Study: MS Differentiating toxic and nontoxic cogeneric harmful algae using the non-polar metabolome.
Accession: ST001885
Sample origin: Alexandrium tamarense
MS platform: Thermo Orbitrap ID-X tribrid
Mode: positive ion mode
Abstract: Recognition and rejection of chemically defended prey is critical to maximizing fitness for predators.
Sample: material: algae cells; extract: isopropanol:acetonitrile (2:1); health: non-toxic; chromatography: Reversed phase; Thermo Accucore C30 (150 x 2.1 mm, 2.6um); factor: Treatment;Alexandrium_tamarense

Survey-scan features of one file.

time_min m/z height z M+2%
5.11 958.734 4.6e5 1 20
5.13 1006.771 5.3e5 1 21
5.13 1020.786 4.0e5 1 30
5.14 620.682 7.8e5 1 -
5.14 936.692 4.6e5 1 -
5.14 977.600 3.9e5 - -
5.14 964.723 3.7e5 1 18
5.15 800.617 5.4e5 1 17
5.15 572.525 3.9e5 1 -
5.16 684.203 2.5e6 1 27
5.18 663.454 5.2e5 1 -
5.19 693.578 4.3e5 1 -
5.20 761.677 1.0e6 1 17
5.20 1263.737 5.6e5 1 20
5.21 892.666 3.8e5 - -
5.21 741.575 1.5e6 1 12
5.21 764.651 4.2e5 1 -
5.21 971.637 3.7e5 - -
5.22 538.539 9.5e5 - -
5.22 1014.739 7.7e5 1 37
5.22 994.713 5.5e5 - -
5.23 1056.786 1.1e6 1 24
5.23 1070.802 7.1e5 1 34
5.23 942.739 6.2e5 1 23
5.23 814.619 4.9e5 - -
5.24 624.640 2.6e6 1 10
5.24 638.656 2.1e6 1 12
5.24 582.593 1.2e6 1 10
5.24 794.591 8.5e5 1 -
5.24 944.718 4.0e5 - -
5.25 537.535 3.5e6 1 9
5.25 986.708 1.5e6 1 17
5.25 1068.669 1.3e6 1 25
5.25 928.663 7.8e5 1 -
5.25 629.454 6.6e5 1 -
5.25 633.557 5.6e5 1 -
5.25 681.468 4.9e5 1 -
5.25 900.672 4.8e5 1 -
5.26 977.600 1.0e6 1 25
5.26 951.690 5.7e5 - -
5.27 591.498 3.3e6 1 8
5.27 573.488 2.2e6 1 13
5.27 636.556 2.2e6 1 12
5.27 313.274 7.1e5 1 -
5.27 1199.016 6.0e5 1 42
5.27 864.635 4.1e5 1 -
5.28 522.597 8.5e5 1 -
5.28 335.258 5.9e5 1 -
5.28 949.569 4.0e5 1 -
5.29 1545.087 9.0e5 1 96
5.29 1815.212 7.1e5 1 103
5.29 966.682 7.0e5 - -
5.29 1587.134 4.6e5 1 74
5.30 954.595 1.6e6 1 20
5.30 1500.029 1.4e6 1 62
5.30 792.575 1.1e6 1 -
5.30 999.643 7.6e5 1 -
5.30 982.627 5.6e5 1 -
5.30 1482.019 5.6e5 1 66
5.30 964.666 4.9e5 1 -
5.30 1817.059 4.0e5 - -
5.30 953.575 3.9e5 - -
5.30 1142.823 3.7e5 1 -
5.31 659.572 6.4e5 1 -
5.31 928.723 5.6e5 1 -
5.31 1055.656 4.3e5 1 24
5.31 801.607 3.9e5 - -
5.32 532.440 6.9e5 1 -
5.32 967.685 4.9e5 1 -
5.32 1041.640 4.1e5 1 -
5.33 634.541 1.6e6 1 14
5.33 894.529 1.3e6 1 -
5.33 1840.050 1.1e6 1 110
5.33 950.687 7.7e5 - -
5.33 1088.834 7.0e5 1 -
5.33 1905.173 5.5e5 1 -
5.33 1727.121 1.4e6 1 85
5.33 887.569 5.8e5 1 29
5.33 1013.660 4.0e5 1 -
5.34 840.573 7.1e5 1 -
5.36 998.648 1.8e6 - -
5.36 944.718 4.4e5 - -
5.36 546.525 3.7e5 1 -
5.37 760.588 1.7e6 1 17
5.37 564.535 1.6e6 1 9
5.37 1572.026 1.5e6 1 73
5.37 1595.102 7.9e5 1 59
5.37 976.702 4.3e5 1 -
5.38 714.521 5.6e5 1 -
5.39 526.519 1.9e6 1 7
5.39 924.693 5.3e5 1 51
5.39 731.484 4.7e5 1 -
5.39 898.656 4.2e5 - -
5.40 756.635 2.0e6 1 13
5.40 679.470 7.6e5 1 -
5.40 1028.657 4.4e5 - -
5.40 685.551 4.2e5 1 -
5.41 623.503 1.3e6 1 13
5.42 1304.003 3.1e6 1 50
5.42 641.514 2.9e6 1 10
5.42 313.274 2.3e6 1 -
5.42 800.604 7.4e5 - -
5.42 1299.047 5.3e5 1 45
5.42 881.543 5.1e5 1 39
5.43 1566.039 1.5e6 1 79
5.43 1850.057 1.4e6 1 -
5.43 1588.021 9.1e5 1 71
5.43 909.525 6.3e5 1 -
5.43 1611.097 6.1e5 1 66
5.43 173.449 4.1e5 - -
5.44 1026.653 3.4e6 1 27
5.44 947.514 2.1e6 1 24
5.44 970.590 6.2e5 1 28
5.44 868.535 1.9e6 1 34
5.44 939.548 8.3e5 1 -
5.44 968.697 4.5e5 1 -
5.44 848.640 4.4e5 - -
5.44 693.614 4.1e5 1 -
5.45 779.565 1.5e6 1 13
5.45 1330.018 1.1e6 1 41
5.45 948.671 1.0e6 1 -
5.45 667.530 5.8e5 1 -
5.45 782.593 4.2e5 1 -
5.46 923.553 1.9e6 1 -
5.46 1024.674 5.4e5 1 -
5.46 923.517 4.6e5 - -
5.46 339.289 4.5e5 1 -
5.47 452.483 2.6e6 1 5
5.47 719.630 7.5e5 1 -
5.47 1356.034 3.8e5 1 44
5.48 712.588 3.0e6 1 11
5.48 945.535 4.8e5 - -
5.50 956.755 1.3e6 1 18
5.50 886.677 7.4e5 1 29
5.50 889.511 6.6e5 1 -
5.50 970.771 6.2e5 1 25
5.50 1012.723 4.9e5 1 -
5.50 539.587 4.0e5 1 -
5.50 958.734 3.9e5 1 21
5.51 838.635 1.1e6 1 21
5.51 750.559 6.7e5 1 14
5.51 814.619 6.0e5 1 20
5.51 914.708 5.7e5 1 24
5.51 1082.802 5.3e5 1 24
5.51 764.574 4.8e5 1 -
5.52 593.456 3.3e6 1 9
5.52 638.514 1.3e6 1 15
5.52 815.559 1.2e6 1 17
5.52 492.405 7.6e5 1 -
5.53 615.438 1.4e6 1 9
5.53 437.345 4.4e5 - -
5.54 478.389 1.6e6 1 -
5.55 478.498 6.1e5 1 -
5.58 733.609 4.2e5 1 17
5.60 413.266 8.5e5 1 -
5.60 942.739 5.9e5 1 17
5.60 1010.658 4.3e5 1 27
5.61 563.465 1.6e6 1 6
5.61 1103.940 1.2e6 1 32
5.61 528.499 3.9e5 1 -
5.62 558.509 4.7e5 1 -
5.64 570.620 6.4e5 - -
5.64 1471.154 4.4e5 1 55
5.65 1129.955 7.5e5 1 29
5.65 998.667 7.5e5 1 30
5.65 931.181 4.5e5 - -
5.66 583.633 2.1e6 - -
5.66 483.516 1.1e6 - -
5.67 569.617 3.2e6 - -
5.67 1816.387 7.2e5 1 60
5.67 1094.729 3.9e5 1 -
5.68 584.525 3.5e6 1 7
5.68 526.567 1.6e6 - -
5.68 549.488 8.0e5 1 -
5.68 1497.170 7.3e5 1 54
5.68 173.448 5.4e5 - -
5.68 940.724 4.1e5 - -
5.68 589.480 2.5e6 1 8
5.68 1155.971 1.4e6 1 36
5.68 832.607 7.7e5 1 -
5.68 871.787 5.4e5 1 -
5.68 525.547 4.2e5 1 -
5.68 1042.791 3.9e5 1 -
5.69 962.011 1.3e6 1 24
5.69 503.491 9.7e5 1 -
5.69 673.588 7.3e5 1 -
5.69 1069.982 6.1e5 1 41
5.69 879.600 4.7e5 1 -
5.70 695.570 5.4e5 1 -
5.70 554.598 5.3e5 1 -
5.70 925.568 4.1e5 - -
5.70 718.646 3.9e5 1 -
5.70 926.572 3.8e5 1 -
5.71 507.525 2.6e6 1 9
5.71 594.630 1.3e6 1 -
5.71 608.645 8.4e5 1 -
5.71 527.570 7.9e5 - -
5.71 715.527 7.7e5 1 -
5.71 634.541 7.5e5 1 -
5.71 738.604 4.6e5 1 -
5.71 974.539 3.7e5 1 -
5.72 665.512 6.6e5 1 -
5.72 928.724 6.3e5 1 -
5.72 665.533 5.1e5 1 -
5.72 1847.238 5.0e5 1 86
5.72 920.697 4.8e5 1 -
5.72 660.578 4.4e5 1 -
5.72 921.537 4.3e5 1 -
5.73 988.724 1.9e6 1 22
5.73 1058.802 1.8e6 1 30
5.73 1072.818 1.1e6 1 26
5.73 1016.755 1.0e6 1 33
5.73 755.591 8.5e5 1 -
5.73 1507.155 4.6e5 1 72
5.73 993.679 4.2e5 - -
5.74 660.556 3.0e6 1 9
5.74 1420.050 1.4e6 1 58
5.74 936.622 1.1e6 1 20
5.74 778.667 6.6e5 1 -
5.74 820.714 5.7e5 1 -
5.74 977.600 5.1e5 1 -
5.74 950.687 4.1e5 - -
5.74 951.690 4.1e5 - -
5.74 852.518 3.9e5 - -
5.74 1419.043 3.8e5 - -
5.75 733.609 1.9e6 1 13
5.75 950.637 6.7e5 1 23
5.75 848.640 4.3e5 - -
5.76 970.713 5.0e5 1 18
5.76 1029.518 4.4e5 1 -
5.77 766.577 3.0e6 1 18
5.77 1878.088 2.4e6 1 -
5.78 1043.670 5.1e5 1 -
5.78 1965.193 4.7e5 1 -
5.78 1054.684 4.3e5 1 -
5.78 1846.062 4.3e5 1 97
5.79 1029.654 6.2e5 1 11
5.79 1900.071 4.8e5 1 -
5.80 1038.739 3.5e6 1 26
5.80 1122.833 2.4e6 1 33
5.80 1066.770 2.0e6 1 34
5.80 794.609 5.5e5 1 -
5.80 771.533 4.2e5 1 -
5.81 566.551 3.2e6 1 7
5.81 548.540 9.9e5 1 12
5.81 1043.695 7.5e5 1 34
5.81 686.536 4.8e5 1 -
5.81 653.656 4.0e5 1 -
5.82 588.533 7.2e5 1 12
5.82 806.591 6.4e5 1 -
5.84 1028.659 1.2e6 - -
5.85 758.222 2.4e6 1 45
5.86 568.530 5.0e5 1 12
5.86 763.759 4.5e5 1 -
5.87 984.606 1.2e6 1 27
5.88 615.496 1.8e6 1 7
5.88 1208.003 4.8e5 1 39
5.89 436.342 1.7e6 - -
5.89 974.539 7.1e5 1 24
5.89 507.525 6.8e5 1 -
5.89 594.630 5.9e5 1 -
5.89 608.645 4.3e5 1 -
5.93 437.345 4.4e5 - -
5.95 416.373 5.2e5 - -
5.97 413.266 8.7e5 1 -
5.98 916.724 1.2e6 1 22
5.98 865.512 4.0e5 1 22
5.99 958.771 1.9e6 1 22
5.99 972.786 1.3e6 1 22
5.99 888.693 1.1e6 1 16
5.99 893.648 5.5e5 1 16
6.04 973.566 1.8e6 1 21
6.04 951.584 1.8e6 1 20
6.04 891.527 1.0e6 1 20
6.04 1038.689 8.1e5 1 32
6.04 1052.705 4.7e5 1 31
6.05 1084.839 9.2e5 1 29
6.08 938.708 2.2e6 1 17
6.09 1008.786 3.5e6 1 24
6.09 1022.802 2.3e6 1 22
6.09 966.739 2.0e6 1 21
6.09 943.663 1.2e6 1 19
6.14 590.548 2.1e6 1 9
6.14 613.624 5.2e5 1 -
6.15 655.671 9.2e5 1 10
6.15 669.687 6.2e5 1 11
6.15 709.586 4.1e5 1 -
6.15 774.709 3.8e5 1 21
6.16 687.604 7.6e5 1 14
6.17 891.527 1.4e6 1 14
6.17 820.607 6.3e5 1 -
6.17 766.577 5.0e5 1 15
6.18 652.672 2.3e6 1 12
6.18 666.687 2.3e6 1 -
6.18 610.625 1.1e6 1 11
6.19 907.522 1.8e6 1 19
6.19 1934.151 1.1e6 1 -
6.19 904.703 3.7e5 - -
6.20 989.561 2.1e6 1 23
6.21 952.724 4.7e5 1 -
6.21 1082.715 3.7e5 1 31
6.22 844.703 6.4e5 1 18
6.22 760.609 5.7e5 1 19
6.23 830.687 8.9e5 1 18
6.23 882.551 4.4e5 1 -
6.24 920.698 5.3e5 1 -
6.24 912.729 4.0e5 1 20
6.26 837.517 4.5e5 1 30
6.27 1074.833 5.1e5 1 31
6.28 1060.818 8.5e5 1 30
6.28 990.739 5.5e5 1 30
6.28 1018.771 4.2e5 1 17
6.31 959.494 2.6e6 1 41
6.31 925.488 1.1e6 1 35
6.31 1030.603 5.3e5 1 40
6.31 965.481 4.2e5 1 55
6.32 943.499 3.2e6 1 34
6.32 880.703 8.3e5 1 18
6.32 691.527 7.1e5 1 -
6.32 810.625 6.3e5 1 -
6.32 894.718 4.7e5 1 24
6.33 998.802 8.7e5 1 20
6.33 922.771 8.7e5 1 21
6.33 914.708 8.7e5 1 -
6.33 942.739 7.7e5 1 17
6.33 838.677 7.1e5 1 17
6.34 686.572 2.7e6 1 9
6.34 984.786 1.5e6 1 20
6.34 908.755 1.4e6 1 25
6.34 866.708 7.6e5 1 14
6.35 900.729 1.1e6 1 17
6.35 644.561 6.1e5 1 -
6.35 677.656 5.4e5 1 -
6.35 714.603 4.8e5 - -
6.35 635.609 4.1e5 1 -
6.36 590.551 5.0e5 1 -
6.36 1210.943 4.5e5 1 44
6.37 1554.107 7.1e5 1 59
6.37 1008.786 6.7e5 1 -
6.37 938.708 4.5e5 1 -
6.37 966.739 4.4e5 1 -
6.37 567.619 4.4e5 1 -
6.37 1022.802 4.1e5 1 -
6.37 1142.754 3.8e5 1 -
6.38 480.514 1.4e6 1 -
6.38 830.687 5.9e5 1 -
6.38 844.703 4.1e5 1 21
6.40 883.585 2.0e6 1 22
6.40 1166.787 1.8e6 1 34
6.40 948.708 9.6e5 1 27
6.40 866.630 7.9e5 1 21
6.40 962.724 6.8e5 1 -
6.40 905.640 4.4e5 1 -
6.41 1068.700 3.6e6 1 34
6.41 966.572 1.9e6 - -
6.41 970.581 1.9e6 1 8
6.41 989.561 1.4e6 1 22
6.41 1070.823 7.8e5 1 31
6.41 907.522 7.5e5 1 16
6.41 1022.744 5.6e5 1 41
6.41 1057.686 4.5e5 1 -
6.41 1071.701 3.8e5 1 -
6.42 1092.738 1.8e6 1 25
6.42 911.745 6.4e5 1 20
6.42 952.703 5.7e5 1 -
6.43 906.718 3.7e5 - -
6.44 832.241 3.5e6 1 44
6.44 876.729 6.9e5 1 21
6.44 1264.933 5.4e5 1 55
6.44 697.586 4.3e5 - -
6.44 762.709 4.1e5 1 -
6.44 1214.917 4.0e5 1 39
6.44 802.740 3.9e5 1 -
6.44 506.530 3.7e5 1 -
6.45 701.619 2.4e6 1 12
6.45 872.698 1.2e6 1 16
6.45 788.724 1.1e6 1 14
6.45 854.630 9.6e5 1 23
6.45 1094.754 9.1e5 1 22
6.45 1280.882 8.0e5 1 34
6.45 675.604 7.0e5 1 -
6.45 1380.913 7.0e5 1 34
6.45 859.252 6.2e5 1 40
6.45 877.653 5.0e5 1 -
6.46 1160.003 2.0e6 1 35
6.46 723.601 1.4e6 1 11
6.46 746.677 8.5e5 1 -
6.46 551.504 5.3e5 1 -
6.46 974.802 4.6e5 1 -
6.47 591.496 2.4e6 1 -
6.47 586.541 1.7e6 1 11
6.47 890.708 8.7e5 1 -
6.47 960.786 8.0e5 1 -
6.47 1474.953 5.9e5 1 72
6.48 1186.018 2.1e6 1 33
6.48 413.266 8.8e5 - -
6.48 1006.750 5.7e5 - -
6.48 902.687 5.5e5 - -
6.48 899.818 4.8e5 1 -
6.48 1147.909 4.2e5 1 35
